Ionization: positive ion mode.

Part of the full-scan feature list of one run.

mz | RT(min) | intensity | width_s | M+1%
470.281 | 14.23 | 7.7e1 | 12 | -
307.224 | 14.23 | 7.4e1 | 6 | -
887.402 | 14.23 | 6.6e1 | 6 | -
614.404 | 14.23 | 5.9e1 | 15 | -
816.949 | 14.23 | 5.4e1 | 8 | -
519.372 | 14.23 | 5.1e1 | 11 | -
391.279 | 14.23 | 4.7e1 | 6 | -
563.377 | 14.23 | 4.3e1 | 5 | -
644.454 | 14.23 | 4.2e1 | 10 | -
637.398 | 14.23 | 3.7e1 | 6 | -
613.406 | 14.24 | 8.9e1 | 9 | -
381.239 | 14.24 | 7.9e1 | 11 | -
827.524 | 14.24 | 7.8e1 | 9 | 47
291.191 | 14.24 | 6.7e1 | 7 | -
879.542 | 14.24 | 6.6e1 | 3 | -
841.536 | 14.24 | 6.3e1 | 3 | -
798.516 | 14.24 | 6.2e1 | 5 | -
367.133 | 14.24 | 6.0e1 | 10 | -
409.268 | 14.24 | 5.2e1 | 13 | -
512.241 | 14.24 | 4.1e1 | 4 | -
785.492 | 14.24 | 4.0e1 | 4 | -
557.385 | 14.24 | 3.8e1 | 4 | -
569.391 | 14.24 | 3.5e1 | 4 | -
669.299 | 14.24 | 3.5e1 | 4 | -
419.199 | 14.25 | 1.1e2 | 18 | -
515.366 | 14.25 | 1.0e2 | 22 | -
587.400 | 14.25 | 6.4e1 | 7 | -
505.347 | 14.25 | 5.8e1 | 7 | -
662.410 | 14.25 | 5.6e1 | 7 | -
624.423 | 14.25 | 4.8e1 | 8 | -
575.400 | 14.25 | 4.3e1 | 8 | -
845.444 | 14.25 | 4.1e1 | 5 | -
451.285 | 14.25 | 3.5e1 | 5 | -
858.504 | 14.26 | 5.1e1 | 3 | -
535.377 | 14.26 | 4.7e1 | 4 | -
347.234 | 14.26 | 4.4e1 | 7 | -
632.407 | 14.27 | 1.0e2 | 7 | -
488.340 | 14.27 | 8.7e1 | 9 | -
647.399 | 14.27 | 7.3e1 | 10 | 58
315.195 | 14.27 | 5.2e1 | 6 | -
859.490 | 14.27 | 4.6e1 | 7 | -
687.285 | 14.27 | 4.3e1 | 6 | -
892.531 | 14.27 | 3.6e1 | 5 | -
517.351 | 14.27 | 1.1e2 | 14 | -
646.411 | 14.27 | 8.2e1 | 5 | -
830.465 | 14.27 | 5.7e1 | 4 | -
898.590 | 14.27 | 5.1e1 | 3 | -
811.540 | 14.27 | 4.8e1 | 5 | -
981.357 | 14.27 | 3.8e1 | 6 | -
521.237 | 14.27 | 3.6e1 | 6 | -
462.229 | 14.28 | 1.1e2 | 12 | -
355.280 | 14.28 | 8.3e1 | 14 | -
177.053 | 14.28 | 7.4e1 | 105 | -
886.566 | 14.28 | 6.2e1 | 11 | -
726.460 | 14.28 | 4.3e1 | 9 | -
1024.520 | 14.28 | 3.9e1 | 7 | -
545.382 | 14.28 | 3.6e1 | 16 | -
707.442 | 14.28 | 3.5e1 | 10 | -
738.500 | 14.28 | 3.5e1 | 4 | -
641.441 | 14.29 | 1.2e2 | 10 | 50
475.333 | 14.29 | 8.0e1 | 14 | 40
857.510 | 14.29 | 5.6e1 | 5 | -
463.729 | 14.29 | 4.3e1 | 5 | -
1026.501 | 14.29 | 4.1e1 | 6 | -
382.244 | 14.29 | 3.9e1 | 8 | -
891.524 | 14.30 | 9.8e1 | 3 | -
635.426 | 14.30 | 8.4e1 | 5 | -
514.237 | 14.30 | 7.3e1 | 11 | 42
687.482 | 14.30 | 6.5e1 | 11 | -
672.420 | 14.31 | 9.8e1 | 4 | -
656.453 | 14.31 | 9.6e1 | 7 | -
905.502 | 14.31 | 9.2e1 | 12 | -
462.727 | 14.31 | 5.8e1 | 11 | -
827.521 | 14.31 | 5.4e1 | 5 | -
913.600 | 14.31 | 5.1e1 | 4 | -
895.547 | 14.31 | 4.4e1 | 6 | -
117.964 | 14.31 | 3.7e1 | 4 | -
182.961 | 14.32 | 8.9e1 | 47 | -
518.354 | 14.32 | 4.4e1 | 12 | -
435.277 | 14.32 | 3.9e1 | 5 | -
521.246 | 14.32 | 3.8e1 | 7 | -
426.201 | 14.32 | 3.5e1 | 7 | -
661.407 | 14.33 | 7.1e1 | 13 | -
643.443 | 14.33 | 6.9e1 | 6 | -
732.563 | 14.33 | 5.6e1 | 8 | -
669.280 | 14.33 | 4.6e1 | 7 | -
516.365 | 14.33 | 4.1e1 | 6 | -
622.275 | 14.33 | 3.7e1 | 5 | -
861.483 | 14.33 | 5.3e1 | 10 | -
879.549 | 14.33 | 4.0e1 | 8 | 58
912.601 | 14.34 | 1.1e2 | 10 | 55
829.472 | 14.34 | 1.1e2 | 20 | 66
463.226 | 14.34 | 7.5e1 | 12 | -
816.445 | 14.34 | 6.6e1 | 3 | -
791.413 | 14.34 | 6.0e1 | 15 | -
895.530 | 14.34 | 4.8e1 | 5 | 72
673.290 | 14.34 | 4.5e1 | 7 | -
863.461 | 14.34 | 4.4e1 | 3 | -
672.278 | 14.34 | 3.5e1 | 4 | -
789.486 | 14.35 | 4.4e1 | 5 | -
786.471 | 14.35 | 4.2e1 | 6 | -
842.538 | 14.35 | 3.8e1 | 7 | -
613.421 | 14.36 | 6.1e1 | 9 | -
906.504 | 14.36 | 5.6e1 | 9 | 79
923.478 | 14.36 | 4.1e1 | 4 | -
673.456 | 14.37 | 1.1e2 | 6 | 49
741.469 | 14.37 | 3.8e1 | 6 | -
639.282 | 14.38 | 9.3e1 | 10 | -
825.529 | 14.38 | 6.7e1 | 9 | -
836.436 | 14.38 | 5.6e1 | 4 | -
808.477 | 14.38 | 4.8e1 | 5 | -
891.539 | 14.38 | 8.6e1 | 11 | -
726.464 | 14.38 | 8.2e1 | 11 | 61
967.605 | 14.38 | 7.3e1 | 10 | 75
718.450 | 14.39 | 8.1e1 | 9 | -
840.534 | 14.39 | 7.3e1 | 7 | -
670.283 | 14.39 | 4.1e1 | 3 | -
391.283 | 14.39 | 3.9e1 | 13 | -
640.282 | 14.40 | 4.8e1 | 18 | -
672.290 | 14.40 | 4.4e1 | 7 | -
977.546 | 14.40 | 4.0e1 | 8 | -
328.266 | 14.40 | 3.9e1 | 8 | -
669.266 | 14.40 | 3.8e1 | 4 | -
717.420 | 14.41 | 9.0e1 | 11 | -
732.562 | 14.41 | 5.9e1 | 10 | 36
778.509 | 14.41 | 5.6e1 | 5 | -
516.376 | 14.41 | 3.9e1 | 7 | -
628.458 | 14.42 | 6.1e1 | 9 | -
513.237 | 14.43 | 7.7e1 | 9 | -
726.479 | 14.43 | 7.0e1 | 4 | -
837.432 | 14.43 | 4.6e1 | 5 | -
703.285 | 14.43 | 4.3e1 | 17 | -
797.510 | 14.44 | 1.3e2 | 6 | -
804.475 | 14.44 | 4.2e1 | 11 | -
775.427 | 14.44 | 6.4e1 | 9 | 49
687.288 | 14.44 | 5.1e1 | 17 | -
718.443 | 14.45 | 7.5e1 | 13 | -
798.506 | 14.46 | 5.6e1 | 10 | -
649.397 | 14.46 | 4.7e1 | 5 | -
787.489 | 14.46 | 4.7e1 | 10 | -
512.739 | 14.46 | 4.1e1 | 7 | -
745.469 | 14.46 | 3.6e1 | 9 | -
735.385 | 14.47 | 4.4e1 | 5 | -
837.418 | 14.48 | 4.9e1 | 8 | -
878.526 | 14.49 | 4.7e1 | 4 | -
257.265 | 14.49 | 3.7e1 | 3 | -
733.395 | 14.49 | 5.7e1 | 7 | -
719.450 | 14.49 | 5.0e1 | 3 | -
877.527 | 14.49 | 5.0e1 | 12 | -
836.444 | 14.49 | 4.5e1 | 9 | -
515.369 | 14.50 | 6.7e1 | 3 | -
636.255 | 14.50 | 4.6e1 | 13 | -
762.477 | 14.50 | 4.6e1 | 10 | -
626.454 | 14.50 | 4.1e1 | 10 | -
637.266 | 14.51 | 1.4e2 | 12 | -
826.527 | 14.51 | 1.1e2 | 11 | 41
830.469 | 14.51 | 5.2e1 | 8 | -
770.452 | 14.51 | 4.8e1 | 6 | -
833.440 | 14.52 | 9.3e1 | 15 | 70
760.474 | 14.52 | 7.7e1 | 7 | -
773.412 | 14.52 | 7.0e1 | 6 | -
417.192 | 14.53 | 9.7e1 | 11 | 55
418.698 | 14.53 | 6.9e1 | 9 | -
785.487 | 14.53 | 6.3e1 | 11 | -
741.459 | 14.53 | 6.1e1 | 5 | -
807.434 | 14.53 | 5.3e1 | 6 | -
533.371 | 14.53 | 4.0e1 | 7 | -
859.498 | 14.53 | 3.5e1 | 3 | -
627.453 | 14.54 | 8.6e1 | 5 | -
822.522 | 14.54 | 7.2e1 | 5 | -
461.322 | 14.54 | 6.5e1 | 12 | -
417.690 | 14.54 | 4.9e1 | 4 | -
805.483 | 14.54 | 4.5e1 | 6 | -
881.420 | 14.54 | 4.4e1 | 5 | -
815.436 | 14.55 | 1.5e2 | 11 | 49
517.357 | 14.55 | 5.2e1 | 10 | -
365.233 | 14.55 | 4.7e1 | 9 | -
365.122 | 14.55 | 3.6e1 | 5 | -
760.461 | 14.55 | 7.5e1 | 5 | -
785.476 | 14.55 | 7.1e1 | 7 | 69
140.993 | 14.55 | 3.7e1 | 8 | -
638.430 | 14.56 | 6.8e1 | 5 | -
638.269 | 14.56 | 6.8e1 | 14 | -
732.557 | 14.56 | 5.9e1 | 26 | -
661.402 | 14.56 | 5.8e1 | 11 | 47
639.434 | 14.56 | 5.0e1 | 11 | -
625.443 | 14.57 | 1.2e2 | 20 | 46
778.512 | 14.57 | 6.3e1 | 6 | -
657.447 | 14.57 | 5.0e1 | 6 | -
791.402 | 14.57 | 5.0e1 | 4 | -
257.266 | 14.57 | 4.8e1 | 3 | -
632.414 | 14.57 | 4.4e1 | 8 | -
419.694 | 14.57 | 4.1e1 | 6 | -
618.425 | 14.58 | 1.1e2 | 13 | -
143.959 | 14.58 | 6.9e1 | 14 | -
243.885 | 14.58 | 6.7e1 | 4 | -
613.414 | 14.58 | 5.2e1 | 5 | -
814.514 | 14.58 | 5.1e1 | 4 | -
803.479 | 14.59 | 8.1e1 | 13 | -
787.492 | 14.60 | 7.0e1 | 6 | -
